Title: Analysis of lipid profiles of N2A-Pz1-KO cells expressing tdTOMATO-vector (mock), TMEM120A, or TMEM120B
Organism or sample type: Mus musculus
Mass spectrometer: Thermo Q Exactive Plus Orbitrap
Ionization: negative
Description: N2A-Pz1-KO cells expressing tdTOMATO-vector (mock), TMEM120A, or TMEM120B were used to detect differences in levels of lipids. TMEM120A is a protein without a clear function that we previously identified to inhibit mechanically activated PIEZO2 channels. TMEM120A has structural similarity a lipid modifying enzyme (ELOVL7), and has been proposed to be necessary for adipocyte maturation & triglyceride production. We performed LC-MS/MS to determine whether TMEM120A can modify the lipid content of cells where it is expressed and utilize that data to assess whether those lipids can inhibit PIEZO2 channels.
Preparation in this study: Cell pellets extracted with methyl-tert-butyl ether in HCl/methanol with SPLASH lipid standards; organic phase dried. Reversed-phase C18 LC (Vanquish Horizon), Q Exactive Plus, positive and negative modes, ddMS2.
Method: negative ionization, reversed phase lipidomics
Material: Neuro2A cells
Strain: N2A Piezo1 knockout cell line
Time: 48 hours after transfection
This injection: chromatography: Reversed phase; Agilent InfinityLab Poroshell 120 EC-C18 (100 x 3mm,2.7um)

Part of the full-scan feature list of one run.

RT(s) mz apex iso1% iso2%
616 554.3827 1.9e5 - -
616 1027.6760 1.1e5 63 -
616 508.3297 1.0e5 - -
617 217.0347 7.1e5 - -
617 746.3843 6.2e5 37 10
617 508.3404 2.7e5 29 -
617 552.3302 2.4e5 36 -
617 347.2416 2.3e5 21 -
617 389.2697 1.8e5 28 -
617 596.3564 1.1e5 34 -
617 564.3310 6.6e4 - -
617 856.5227 6.4e4 - -
618 568.3621 4.7e5 31 6
618 1105.7450 2.4e5 67 25
618 558.3333 1.9e5 28 38
618 726.3973 1.1e5 38 -
618 1187.7460 9.8e4 59 -
618 365.2696 9.3e4 - -
618 698.4627 8.7e4 40 -
618 653.3665 8.3e4 - -
619 644.3932 2.1e5 41 -
619 817.4525 1.3e5 45 -
619 910.3926 1.2e5 46 -
619 732.3687 7.7e4 35 -
619 610.3728 7.6e4 - -
619 265.0482 6.8e4 - -
619 304.0523 6.6e4 - -
619 537.3640 6.5e4 - -
620 227.2017 5.9e5 - -
620 275.2015 2.1e5 26 -
620 632.3936 1.2e5 45 -
620 650.3651 1.1e5 35 -
620 582.3582 1.0e5 - -
620 582.3453 6.9e4 - -
620 313.2748 6.6e4 - -
621 724.4414 3.3e5 - -
621 828.3884 2.5e5 40 -
621 585.3518 1.4e5 25 -
621 766.4900 1.2e5 - -
621 206.0071 9.5e4 - -
621 382.2961 9.1e4 - -
621 433.3170 8.9e4 34 -
621 490.3465 8.2e4 - -
621 564.3444 1.3e5 37 -
621 808.4014 7.2e4 44 -
622 640.3360 8.3e4 - -
623 228.2048 2.7e5 - -
623 741.4762 1.1e5 - -
623 725.4449 1.1e5 - -
623 604.3616 1.1e5 - -
623 264.0336 1.0e5 - -
623 495.3088 9.4e4 - -
624 578.3463 2.7e5 - -
624 692.4520 1.8e5 - -
624 1085.6806 7.6e4 - -
624 470.2544 7.4e4 - -
625 563.3161 2.4e5 - -
625 1003.6766 1.5e5 58 -
625 384.3118 1.0e5 - -
625 846.2704 7.1e4 - -
626 612.3282 1.7e5 - -
626 837.4979 6.7e4 - -
626 740.4728 2.5e5 - -
626 518.3249 1.4e5 - -
626 1029.6915 1.4e5 64 29
626 579.3498 8.2e4 - -
626 611.4019 8.1e4 - -
626 441.2801 8.0e4 - -
627 644.3156 2.3e5 - -
627 772.4017 1.9e5 39 -
627 463.3065 1.9e5 - -
627 227.1959 1.4e5 - -
627 726.3198 1.1e5 41 -
627 334.2294 9.9e4 - -
627 452.3146 9.3e4 - -
627 210.9866 7.5e4 - -
627 584.3488 6.4e4 - -
628 690.3977 5.0e5 39 11
628 332.2297 3.2e5 - -
628 342.2470 2.6e5 26 -
628 836.4943 1.2e5 - -
628 624.3881 1.0e5 - -
628 312.1791 6.5e4 - -
628 227.1943 6.4e4 - -
629 313.2384 2.6e5 - -
629 532.3311 1.1e5 - -
629 287.2228 7.3e4 - -
630 439.2831 1.8e5 31 -
630 534.3563 8.6e4 - -
630 645.3190 7.7e4 - -
630 555.2140 6.9e4 - -
630 288.2228 6.4e4 - -
631 333.2260 6.2e5 - -
631 289.2192 3.0e5 15 20
631 391.2077 2.5e5 21 -
631 433.3322 2.0e5 31 -
631 466.3021 1.9e5 - -
631 252.9979 8.1e4 - -
631 619.3810 6.9e4 - -
632 403.3064 3.0e5 26 -
632 523.3848 2.8e5 33 -
632 473.2107 1.7e5 - -
632 323.1894 1.3e5 - -
632 407.2418 3.1e5 - -
632 382.2454 1.9e5 23 -
632 298.2468 9.0e4 - -
632 670.4086 7.1e4 - -
633 359.2202 3.1e5 - -
633 235.0224 1.6e5 - -
633 618.3777 1.5e5 - -
633 435.2579 1.5e5 - -
633 1055.7066 1.1e5 46 -
633 361.2573 8.4e4 - -
633 434.2614 7.6e4 - -
633 442.2836 7.0e4 - -
633 987.6456 6.9e4 66 -
633 323.2591 6.5e4 - -
633 493.3532 6.5e4 - -
634 383.2418 3.9e5 - -
634 406.2454 1.5e5 23 46
634 825.4790 8.4e4 - -
634 339.2346 7.3e4 - -
634 443.2800 6.8e4 - -
634 359.2914 6.8e4 - -
635 365.2463 1.4e5 30 -
635 373.2051 8.0e4 - -
636 652.4194 1.4e5 30 -
636 441.2234 1.1e5 - -
636 862.5096 9.0e4 55 -
636 313.0784 8.8e4 - -
636 608.3577 8.1e4 - -
637 383.2203 1.6e5 - -
637 671.3342 1.5e5 - -
637 265.2172 1.3e5 26 -
637 1013.6606 1.2e5 57 -
637 506.3056 1.1e5 - -
637 752.3370 2.2e5 - -
637 465.2986 1.5e5 - -
637 834.3390 8.5e4 - -
637 384.2451 7.9e4 - -
637 360.2236 7.8e4 - -
637 726.4576 6.8e4 39 -
638 461.1158 1.1e5 - -
638 564.2837 8.0e4 - -
638 591.3026 7.5e4 - -
639 373.3071 4.5e5 25 -
640 228.2050 6.7e5 - -
640 670.3309 4.6e5 - -
640 556.3409 3.3e5 28 -
640 489.3432 2.5e5 - -
640 311.2050 2.0e5 19 -
640 899.5085 1.0e5 - -
640 650.3437 9.2e4 - -
640 753.3407 7.7e4 - -
640 1035.6424 7.2e4 - -
641 297.0047 7.2e4 - -
642 233.0297 1.0e5 - -
642 521.1367 9.9e4 36 -
642 265.0300 7.7e4 - -
642 387.3227 6.5e4 - -
642 827.4944 8.2e4 - -
643 650.4014 5.5e5 36 -
643 227.0540 3.0e5 - -
643 461.3119 1.5e5 33 -
643 1015.7122 9.5e4 46 -
643 814.4095 9.1e4 53 -
643 712.4183 6.5e4 - -
644 624.3883 2.8e5 43 -
644 596.3930 1.9e5 29 -
644 491.3142 9.0e4 - -
644 429.3221 7.3e4 - -
645 642.4351 6.5e5 34 10
645 732.4052 2.1e5 40 -
645 554.3827 1.4e5 28 -
645 494.3611 1.0e5 23 -
645 762.6044 8.4e4 61 -
645 500.2297 6.8e4 - -
645 844.6088 6.5e4 45 -
646 422.3503 5.6e5 26 -
646 439.3065 3.8e5 28 -
646 220.0275 2.6e5 - -
646 429.3379 9.1e4 27 -
646 401.2906 7.6e4 - -
646 630.4140 7.5e4 - -
646 611.4271 7.3e4 - -
647 217.0347 6.2e5 - -
647 315.2347 5.4e5 22 -
647 634.4089 2.8e5 40 -
647 678.4366 2.2e5 46 -
647 391.2620 1.5e5 32 32
647 314.2382 1.5e5 18 80
647 338.1948 1.1e5 - -
647 311.1755 9.3e4 - -
647 413.2524 8.3e4 - -
647 494.3510 7.0e4 - -
647 321.2046 6.5e4 - -
647 417.2233 5.2e5 27 -
647 299.2591 5.2e5 22 -
647 397.2359 1.4e5 23 -
647 752.4746 1.3e5 62 -
